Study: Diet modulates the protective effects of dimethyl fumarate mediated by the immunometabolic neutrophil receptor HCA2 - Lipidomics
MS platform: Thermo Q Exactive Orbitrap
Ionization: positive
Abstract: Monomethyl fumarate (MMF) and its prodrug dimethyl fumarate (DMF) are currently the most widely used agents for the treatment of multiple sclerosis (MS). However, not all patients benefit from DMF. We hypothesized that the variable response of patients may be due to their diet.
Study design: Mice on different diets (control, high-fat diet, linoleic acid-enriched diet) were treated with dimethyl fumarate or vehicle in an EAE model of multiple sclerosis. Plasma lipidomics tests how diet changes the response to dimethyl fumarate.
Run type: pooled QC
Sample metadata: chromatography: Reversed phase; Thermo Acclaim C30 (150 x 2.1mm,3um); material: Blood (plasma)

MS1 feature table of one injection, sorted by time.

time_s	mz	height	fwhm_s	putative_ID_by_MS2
1173	521.455	9.4e7	13	C33H62O5 [M+H-H2O]+
1173	868.737	9.0e7	16
1173	1494.287	8.7e7	10
1173	1468.271	6.3e7	13
1173	1489.332	4.8e7	10
1173	1520.302	4.4e7	13
1173	1463.316	3.9e7	7
1173	1515.347	2.4e7	10
1175	493.424	1.7e7	13	C31H57O4+
1178	1546.318	2.2e7	13
1178	1648.364	1.4e7	13
1180	920.769	8.1e8	13	TG 56:8, C59H98O6 [M+NH4]+
1180	818.722	4.0e8	11
1180	792.706	3.0e8	16
1180	925.723	1.1e8	16
1180	823.677	6.6e7	11
1180	797.661	5.0e7	16
1180	519.440	2.9e7	11
1183	970.784	3.9e8	16	C63H104NO6+
1183	975.739	5.0e7	16
1186	844.738	3.2e8	14	TG 50:4, C53H94O6 [M+NH4]+
1186	849.693	5.7e7	14
1186	547.471	2.1e7	19
1189	875.708	9.1e7	11
1189	573.487	2.6e7	22
1194	896.770	2.1e9	14	TG 54:6, C57H98O6 [M+NH4]+
1194	901.724	2.2e8	14
1194	599.502	1.6e8	11
1194	879.743	4.9e7	14
1194	1780.457	4.6e7	11
1194	1775.503	3.3e7	11
1194	1754.441	1.7e7	22
1197	996.799	5.0e7	30	C65H106NO6+
1197	1022.816	1.8e7	14	C67H108NO6+
1199	946.784	1.2e9	11
1199	870.754	5.7e8	25	TG 52:5, C55H96O6 [M+NH4]+
1199	951.739	1.1e8	14
1199	597.487	2.0e7	14
1199	1830.472	1.8e7	16
1199	1804.456	1.7e7	16
1199	853.728	1.6e7	22
1199	1825.518	1.4e7	14
1199	1799.505	1.4e7	11
1208	998.815	7.4e7	17	C65H108NO6+
1208	858.754	5.5e7	14	TG 51:4, C54H96O6 [M+NH4]+
1208	884.770	3.7e7	14
1211	972.800	2.8e8	14	TG 60:10, C63H102O6 [M+NH4]+
1211	927.739	1.2e8	14
1211	1704.426	3.0e7	8
1211	1802.523	2.1e7	11
1211	977.755	2.0e7	25
1211	625.518	1.9e7	25	C41H70O5 [M+H-H2O]+
1211	1807.475	1.7e7	19
1211	1828.540	1.4e7	14
1213	922.785	1.7e9	14
1213	794.723	9.1e8	11
1213	820.738	7.3e8	14	TG 48:2, C51H94O6 [M+NH4]+
1213	521.456	1.3e8	11	C33H62O5 [M+H-H2O]+
1213	495.440	1.1e8	14
1213	549.487	9.6e7	14
1213	799.677	7.7e7	11
1213	825.693	5.5e7	14	C51H94O6 [M+Na]+
1213	578.522	3.2e7	11
1213	1699.474	2.8e7	11
1213	1602.382	2.7e7	11
1213	623.502	2.4e7	11
1213	1573.418	2.0e7	16
1213	1678.410	2.0e7	8
1213	1673.458	1.8e7	11
1213	1725.490	1.7e7	11
1213	1730.440	1.4e7	14
1216	768.707	4.6e8	11
1216	523.472	6.4e7	14
1216	547.472	5.0e7	11
1216	773.662	3.8e7	14
1216	1623.443	3.3e7	11
1216	1649.457	3.0e7	11
1216	1654.411	2.7e7	11
1216	1628.398	2.6e7	11
1216	552.506	1.8e7	11
1216	1751.503	1.7e7	11
1216	1757.461	1.6e7	8
1216	1024.831	1.4e7	14	C67H110NO6+
1219	846.754	1.2e9	11	TG 50:3, C53H96O6 [M+NH4]+
1219	851.709	8.4e7	14	C53H96O6 [M+Na]+
1219	573.487	7.7e7	11
1219	1706.440	2.6e7	16
1221	575.503	2.5e8	16	C37H67O4+
1221	601.519	2.0e8	14	C39H70O5 [M+H-H2O]+
1221	898.714	1.9e7	11
1224	872.771	3.4e9	14
1224	898.785	3.4e9	14
1224	948.801	5.3e8	19
1224	599.503	2.2e8	11
1224	877.725	1.6e8	16	C55H98O6 [M+Na]+
1224	903.740	1.6e8	25	C57H100O6 [M+Na]+
1224	1753.521	1.1e8	11
1224	1727.505	7.6e7	14
1224	855.744	7.1e7	11
1224	1758.475	6.0e7	11
